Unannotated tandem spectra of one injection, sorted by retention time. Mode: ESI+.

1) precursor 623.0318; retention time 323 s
540.0060	100
623.0325	93
477.9894	37
558.0160	31
393.9708	23
475.9937	22
455.9882	19
413.9788	14
415.9728	14
541.0093	12
331.9528	11
351.9590	8
457.9843	7
353.9560	6
289.9444	6
478.9879	5
329.9572	4
373.9656	4

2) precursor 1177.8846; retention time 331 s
357.2787	100
358.2824	26
375.2894	13
359.2858	4
376.2934	3
339.2689	3
785.5929	2
393.3010	1
786.5977	1

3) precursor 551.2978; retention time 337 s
471.3436	100
472.3525	30
184.0801	17
439.3229	16
473.3615	7
276.9247	5
170.9973	4
462.2771	4
337.8673	4

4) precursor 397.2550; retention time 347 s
296.2945	100
309.1643	24
297.2956	20
133.9742	14
223.1340	11
115.9594	10
310.1731	9
397.2547	8
355.9679	5
184.0770	5
200.1990	5
277.1407	5
113.9688	4
311.9400	4
349.2272	4
359.1862	4

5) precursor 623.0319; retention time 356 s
623.0316	100
540.0060	94
477.9890	39
558.0168	31
475.9921	20
393.9698	20
455.9866	16
413.9769	14
415.9734	13
541.0099	11
331.9532	11
351.9581	9
289.9438	7
353.9558	5
373.9676	5
333.9512	5
457.9828	5
184.0717	5

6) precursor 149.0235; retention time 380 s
149.0235	100
121.0298	78
111.0458	16
122.0304	11
108.0573	3

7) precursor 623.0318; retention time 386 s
540.0058	100
623.0321	97
477.9886	35
558.0172	35
475.9945	24
393.9706	23
455.9890	19
415.9725	15
184.0734	15
413.9782	14
541.0071	13
331.9548	10
289.9444	7
351.9594	7
457.9817	6
373.9639	5
290.9270	5
395.9648	5

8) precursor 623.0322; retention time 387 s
540.0051	100
623.0316	95
477.9888	37
558.0154	32
393.9698	20
475.9931	20
455.9872	19
415.9715	15
541.0092	12
413.9764	12
184.0743	10
331.9531	10
351.9607	8
457.9850	6
289.9437	5
290.9283	5
395.9656	4
287.9459	4

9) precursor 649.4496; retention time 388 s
649.4493	100
184.0735	74
185.0745	4
124.9972	1
458.3761	1
104.1091	1
186.0726	1
129.0578	1

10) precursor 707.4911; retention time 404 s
707.4922	100
184.0732	91
185.0774	6
186.0766	3
124.9989	2
478.3242	1
339.2146	1
133.0849	1

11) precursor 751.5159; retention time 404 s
751.5176	100
184.0736	86
125.0002	4
181.0213	4
186.0743	4
650.4664	3
185.0764	3
686.4365	3
504.3399	3
394.1924	3
550.3599	3
729.9314	3
137.1317	2
575.3800	2
221.0122	2
732.9979	2
500.3427	2
236.1305	2

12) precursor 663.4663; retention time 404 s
663.4644	100
184.0729	68
185.0778	3
124.9991	1
243.0530	1

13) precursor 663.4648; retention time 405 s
663.4658	100
184.0734	47
185.0768	2

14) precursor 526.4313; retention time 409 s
133.0870	100
184.0722	78
327.2041	66
177.1109	61
319.1102	25
375.1686	11
283.1763	10
173.0208	10
328.1955	7
376.1825	7
195.1187	7
239.1591	6
221.1466	5
258.1112	5
185.0769	5
251.0960	5
151.0958	5
135.0900	5

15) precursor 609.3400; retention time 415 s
609.3384	100
184.0770	19
607.3157	6
311.2673	5
210.0254	5
335.2530	5
192.9947	4
474.3013	4
493.2089	4

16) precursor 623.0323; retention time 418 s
540.0053	100
623.0310	96
477.9898	37
558.0167	31
475.9936	23
393.9710	22
455.9869	19
415.9724	13
541.0114	13
413.9750	12
331.9527	9
351.9607	9
457.9846	6
291.9392	5
478.9851	5
289.9454	5
287.9459	5
269.9396	4

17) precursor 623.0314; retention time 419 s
540.0056	100
623.0325	98
477.9879	40
558.0165	35
393.9708	24
475.9943	24
455.9872	23
413.9773	15
415.9727	15
331.9534	14
541.0092	12
351.9600	10
289.9419	9
457.9822	7
287.9469	6
478.9889	5
333.9515	5
559.0190	5

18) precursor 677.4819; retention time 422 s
677.4800	100
184.0734	58
331.2242	5
367.2849	4
363.2497	3
368.2857	3
332.2226	2
185.0768	2
133.0894	1
124.9975	1
478.3232	1
425.1471	1
189.0487	1
365.2431	1
147.1193	1
467.2898	1
104.1076	1
333.2461	1

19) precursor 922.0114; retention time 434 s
922.0104	100
184.0730	12
301.1452	3
782.5632	2
677.9905	2
454.9289	2
146.9829	1
325.0158	1
577.5272	1
565.9602	1
790.9824	1

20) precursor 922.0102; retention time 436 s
922.0117	100
184.0738	17
146.9827	5
677.9730	3
301.1443	2
782.5647	2
325.0119	2
789.9932	2
790.9846	1
342.3135	1
385.1908	1
866.3228	1

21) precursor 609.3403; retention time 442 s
609.3413	100
184.0741	15
607.4454	5
215.0806	4
218.1069	4

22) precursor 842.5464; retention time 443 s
184.0721	100
661.5080	25
146.9808	20
659.4943	16
783.4905	14
785.4883	13
662.5097	12
783.5654	10
723.4865	10
782.5692	9
185.0793	9
660.4793	8
599.4929	8
784.4984	7
786.4979	7
842.5413	6
724.4888	5
579.5219	4

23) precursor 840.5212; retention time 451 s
184.0745	100
782.5748	24
146.9815	20
599.4977	13
723.4924	9
783.5731	8
185.0751	6
725.5080	5
124.9960	4
659.4910	4
600.5081	4
661.5099	4
186.0752	4
724.4943	3
781.5787	3
780.5548	3
597.4880	3
577.5248	3

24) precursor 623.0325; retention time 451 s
540.0062	100
623.0320	98
477.9896	37
558.0167	33
475.9930	20
455.9873	20
393.9713	20
413.9773	15
415.9717	14
541.0096	10
331.9542	9
351.9587	8
289.9426	6
457.9842	6
395.9650	5
269.9368	5
353.9542	4
125.9905	4

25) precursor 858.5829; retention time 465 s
184.0728	100
675.5190	54
799.5021	39
800.5123	19
676.5217	17
284.0009	16
858.5740	16
146.9822	11
268.0064	10
801.4988	8
441.2359	6
123.1149	5
614.3371	5
577.5107	5
104.1077	5
677.5140	5
326.0190	4
856.5557	4

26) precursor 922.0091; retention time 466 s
922.0089	100
184.0732	12
324.9962	4
782.5612	3
723.5041	3
783.5723	2
146.9816	2
599.4975	2
577.5175	2
478.3398	2
163.1513	2
677.9777	2
262.0447	2
897.4236	2
919.6058	1
184.8941	1
504.3423	1
675.5147	1

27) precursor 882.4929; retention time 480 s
305.9803	100
184.0744	40
306.9834	14
882.5001	11
783.5818	4
577.5161	4
880.4786	4
247.9053	3
308.0025	3
467.2480	3
279.2349	3
283.9962	3
407.1956	3
827.5428	3
723.5021	3
628.2516	3

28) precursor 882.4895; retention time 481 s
305.9795	100
184.0734	22
882.4904	18
306.9810	11
303.9895	7
284.0034	6
307.9776	5
577.5223	5
308.0005	4
578.5120	3
146.9783	3
825.5118	3
506.2322	3
261.9361	3
244.9159	3
286.0251	2
628.3003	2
289.9821	2

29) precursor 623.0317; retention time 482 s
623.0322	100
540.0077	96
477.9896	37
558.0177	30
475.9940	21
455.9880	17
393.9731	17
331.9535	14
415.9725	13
413.9758	13
541.0098	11
351.9593	8
353.9580	6
457.9845	6
289.9437	5
269.9351	4
395.9661	4
478.9875	4

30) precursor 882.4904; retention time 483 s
305.9801	100
184.0723	28
882.4859	19
306.9796	16
307.9893	7
303.9857	6
602.2549	4
269.0089	3
124.9963	3
146.9807	3
284.0005	3
246.9102	3
577.5112	3
264.2672	3
104.1068	2
782.5776	2
601.5018	2
273.1979	2

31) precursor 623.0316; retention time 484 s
540.0062	100
623.0311	97
477.9891	44
558.0162	36
393.9707	23
475.9946	22
455.9858	21
413.9753	16
415.9702	16
331.9537	11
541.0082	11
351.9606	11
395.9663	6
289.9438	6
353.9546	6
478.9878	5
559.0189	5
457.9839	5

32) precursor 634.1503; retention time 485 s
634.1505	100
356.0760	14
184.0708	14
301.0540	14
225.0665	13
167.0579	12
223.0628	11
357.0666	9
360.0285	9
374.1011	9
303.0184	8
224.0625	8
355.0618	8
291.2300	8
177.1137	7
269.0034	7
300.0532	7
285.0216	7

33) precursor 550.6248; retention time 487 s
550.6276	100
298.3494	13
311.3013	7
494.0197	7
141.0594	7
184.0730	6
282.2754	6
163.0048	5

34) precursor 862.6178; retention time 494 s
184.0717	100
283.9977	19
264.2695	16
268.0001	11
577.5200	8
265.2666	7
322.0178	7
146.9793	5
676.4587	4
520.5026	4
185.0829	3
723.5053	3
163.0138	3
282.2761	3
164.9941	3
282.0073	3
673.4907	3
283.2795	3

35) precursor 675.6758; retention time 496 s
338.3413	100
303.3029	45
184.0732	41
339.3427	20
321.3106	20
149.1307	17
135.1174	14
97.1026	11
156.1405	11
240.2319	9
304.3109	9
226.2122	8
163.1489	8
177.1638	7
111.1158	7
195.1728	7
322.3231	7
205.2003	7

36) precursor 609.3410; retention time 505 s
609.3429	100
441.3108	4
310.3109	3
206.9486	3
259.1856	2
607.4547	2
283.2656	2

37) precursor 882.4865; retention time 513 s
305.9803	100
306.9812	17
882.4822	11
184.0745	6
303.9875	6
146.9799	4
104.1100	4
284.9918	3
879.6097	2
442.2500	2
307.9818	2
880.4900	2
168.9480	2
324.0063	2
381.2857	2
608.2420	2

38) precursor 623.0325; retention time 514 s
540.0056	100
623.0307	93
477.9886	43
558.0157	31
475.9941	26
393.9690	24
455.9854	20
413.9752	16
415.9729	13
331.9506	12
541.0082	11
351.9593	8
457.9821	7
353.9555	6
559.0220	5
287.9481	5
289.9412	5
478.9892	5

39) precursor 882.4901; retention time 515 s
305.9803	100
306.9786	23
882.4982	18
184.0728	8
303.9869	8
307.9852	3
880.4823	3
104.1066	3
626.2391	3
701.5308	3
737.4852	3
283.9901	2
246.9078	2
576.5016	2
324.0408	2
285.0007	2
285.9883	2
354.1417	2

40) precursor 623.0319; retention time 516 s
623.0324	100
540.0059	95
477.9885	37
558.0167	31
475.9925	24
393.9710	22
455.9871	21
413.9781	15
415.9721	14
541.0079	13
331.9530	11
289.9428	8
351.9593	7
353.9551	6
457.9831	6
269.9366	5
395.9645	4
287.9460	4

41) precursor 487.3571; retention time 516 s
277.1230	100
319.1712	21
278.1266	17
320.1671	4
260.1145	3
259.1164	3
333.1831	2
184.0859	2
279.1233	1
242.1111	1
249.1272	1
377.2419	1
183.0773	1
485.3832	1
212.0764	1

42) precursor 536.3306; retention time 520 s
282.2787	100
253.0441	53
309.1038	35
365.1674	30
299.3060	22
283.2839	20
281.2964	17
499.2660	12
310.1101	11
408.7877	10
283.0297	8
366.1633	7
195.0223	7
177.0105	7
133.0853	6
446.1106	6
520.2676	5
268.2057	5

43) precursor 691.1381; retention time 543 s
691.1376	100
357.0670	16
223.0646	14
301.0623	13
356.0718	11
299.0580	11
300.0620	9
355.0728	7
373.0927	6
225.0627	6
224.0619	5
226.0442	5
303.0222	4
431.0899	3
305.0222	3
287.0077	3
429.0908	3
228.0287	3

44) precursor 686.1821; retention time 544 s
355.0709	100
299.0620	95
223.0643	63
225.0432	55
356.0704	24
300.0633	24
285.0132	14
359.0244	14
371.0990	13
373.0805	12
281.0489	12
429.0865	11
286.0086	11
357.0655	11
224.0616	10
303.0202	10
430.0861	10
374.0811	8

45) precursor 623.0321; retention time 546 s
540.0061	100
623.0325	94
477.9894	39
558.0163	31
475.9929	22
393.9709	18
455.9869	18
413.9774	15
415.9716	14
331.9542	9
541.0090	8
351.9599	8
289.9427	7
457.9820	7
353.9564	5
395.9648	5
291.9383	5
478.9872	4

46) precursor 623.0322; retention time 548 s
623.0318	100
540.0063	96
477.9895	36
558.0172	33
393.9702	21
475.9933	20
455.9873	18
413.9768	13
415.9716	12
331.9543	11
541.0092	11
351.9594	8
457.9840	7
353.9557	5
289.9435	4
395.9654	4
287.9471	4
329.9577	4

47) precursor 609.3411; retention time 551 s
609.3436	100
310.3150	22
308.2943	14
309.3268	8
327.3349	7
281.2539	6
177.1673	6
607.2111	5
402.1507	5
280.2566	5
181.0900	5

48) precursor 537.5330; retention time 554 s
299.0616	100
167.0555	43
300.0621	41
282.2793	24
344.9761	19
301.0604	17
225.0430	15
415.0356	14
359.0271	13
281.0482	13
239.0949	13
416.0368	8
345.9756	7
168.0568	6
223.0627	6
149.0456	6
346.9739	5
417.0331	5

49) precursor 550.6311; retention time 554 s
550.6298	100
494.0063	10
283.2787	6
548.0439	6
123.0859	5
197.0857	5
193.0154	5
282.2773	4
186.9618	4
229.1041	4
182.1636	4

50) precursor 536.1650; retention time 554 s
299.0615	100
167.0556	36
300.0629	24
344.9765	19
239.0948	13
281.0514	12
301.0607	12
415.0366	11
359.0281	8
149.0441	8
225.0428	8
282.2809	8
223.0629	6
345.9755	5
416.0353	4
283.0317	4
240.0961	4
168.0558	4

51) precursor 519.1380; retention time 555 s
299.0619	100
167.0555	42
344.9754	24
300.0618	20
225.0434	14
283.0317	12
281.0517	11
239.0954	11
301.0614	11
359.0283	8
149.0432	7
168.0564	7
345.9779	6
326.9666	6
415.0372	5
223.0629	4
169.0526	4
360.0331	3

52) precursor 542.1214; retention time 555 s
542.1221	100
302.0620	7
301.0586	6
303.0600	5
167.0577	4
299.0613	4
300.0586	4
169.0538	2
170.0552	2
346.9716	2
241.0941	2
225.0417	1
264.2669	1
345.9750	1
363.0275	1
227.0423	1
539.4718	1
285.3016	1

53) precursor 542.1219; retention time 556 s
542.1194	100
539.4681	14
301.0621	11
149.0427	11
169.0572	11
264.2739	10
346.9804	9
265.2725	8
417.0360	7
300.0630	7
302.0726	7
311.2919	7
167.0538	7
304.0588	7
283.2782	6
252.2696	6
171.0531	6
258.0691	5

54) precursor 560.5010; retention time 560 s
560.5007	100
264.2668	4

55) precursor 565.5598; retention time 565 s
310.3109	100
282.2794	66
264.2633	25
299.3038	17
283.2823	16
265.2789	14
281.2950	14
229.1549	13
311.3071	12
309.3234	11
247.1683	11
327.3324	11
563.3712	10
275.1606	7
147.1182	7
186.7912	6
300.3036	6
191.1023	6

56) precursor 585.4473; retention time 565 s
585.4446	100
558.0152	19
583.4973	13
282.2815	4
309.3204	4
308.2921	4
327.3379	3
280.2680	3
310.3037	3
309.2985	3
583.4085	3
436.2541	3
158.0987	3
109.0643	3
476.0044	3
497.8791	3
128.9639	2
153.1265	2

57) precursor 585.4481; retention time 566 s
585.4474	100
558.0229	16
583.4880	10
310.3104	6
280.2690	5
325.3117	4
559.0227	4
163.1551	4
475.9825	4
308.3153	4
187.1501	4
282.2849	4

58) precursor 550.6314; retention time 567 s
550.6290	100
494.0136	17
264.2703	15
298.3492	9
548.5995	9
133.0902	6
296.2490	5
548.0485	5
121.1037	5

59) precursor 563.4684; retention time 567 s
209.1166	100
237.1111	54
310.3129	37
282.2794	32
265.1780	19
247.1706	15
210.1230	14
163.1112	13
517.4509	13
293.1783	9
219.1723	9
191.1031	8
264.2706	7
266.1811	7
545.4557	7
201.0893	7
311.3154	6
283.2771	6

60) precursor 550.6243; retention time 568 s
550.6276	100
264.2707	21
193.0135	9
493.9935	7
296.2698	7
282.2786	7
95.0848	6
495.0051	6
123.0445	6
296.2505	6
283.2668	6
228.9668	5
269.1524	5
327.1948	5
437.1135	5

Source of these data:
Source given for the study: Chordata
MS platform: maXis
Material: feces (bile acid extract)
Method: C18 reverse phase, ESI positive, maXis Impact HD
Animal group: birds
Extract: methanol (100%)
Health: no disease reported
Project: TEST Bile Acids
